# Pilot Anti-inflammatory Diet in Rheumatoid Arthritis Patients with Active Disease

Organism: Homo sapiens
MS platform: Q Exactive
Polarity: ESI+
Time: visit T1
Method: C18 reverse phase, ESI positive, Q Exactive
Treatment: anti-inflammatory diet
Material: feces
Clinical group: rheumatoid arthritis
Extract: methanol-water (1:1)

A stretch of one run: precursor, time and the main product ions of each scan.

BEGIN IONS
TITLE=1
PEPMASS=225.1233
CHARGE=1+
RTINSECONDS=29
225.1226 999
84.0815 537
82.0658 390
86.0972 283
70.0659 251
84.0451 237
110.0717 177
179.1174 160
88.0764 157
116.0712 135
207.1134 128
129.1025 110
120.0812 98
197.1288 91
153.0406 81
130.0862 76
136.0764 74
72.0816 74
END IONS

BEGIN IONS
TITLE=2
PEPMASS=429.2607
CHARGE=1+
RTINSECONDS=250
429.2601 999
145.1018 135
81.0705 113
213.1645 110
281.2278 98
119.0858 97
93.0702 96
197.1317 96
411.2924 84
327.3040 82
159.1164 80
313.8383 77
95.0863 75
91.0550 74
177.1275 72
147.1167 70
201.8719 69
157.1018 69
END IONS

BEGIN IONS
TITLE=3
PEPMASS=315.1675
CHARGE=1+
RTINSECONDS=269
315.1684 999
148.0734 78
297.2229 61
135.1173 39
279.2104 35
119.0859 31
145.1011 29
95.0863 28
121.1021 28
81.0705 27
157.1016 25
147.1171 23
52.0293 22
END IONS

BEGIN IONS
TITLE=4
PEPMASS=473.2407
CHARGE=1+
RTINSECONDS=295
80.9486 999
437.2643 141
473.2412 58
END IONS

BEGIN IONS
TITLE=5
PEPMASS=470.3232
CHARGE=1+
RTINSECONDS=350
470.3268 999
188.0686 140
321.2760 129
447.2164 64
81.0705 59
95.0860 46
236.9294 45
280.6918 44
85.8831 39
53.8944 38
END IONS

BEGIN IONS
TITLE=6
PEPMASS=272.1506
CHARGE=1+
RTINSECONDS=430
272.1508 999
230.1407 448
231.1243 189
177.8789 67
141.8690 48
END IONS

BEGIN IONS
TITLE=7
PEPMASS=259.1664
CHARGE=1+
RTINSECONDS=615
259.1683 999
110.0718 182
109.0762 166
242.1401 150
112.0870 149
175.0979 137
136.0865 134
150.1029 130
111.0923 124
151.0982 119
163.0981 110
189.1134 97
148.0869 97
162.1034 94
177.1145 88
218.1402 87
97.0765 86
176.1184 86
END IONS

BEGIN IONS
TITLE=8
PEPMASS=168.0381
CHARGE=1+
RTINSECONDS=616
126.0866 999
125.0826 799
126.0792 172
116.8845 57
END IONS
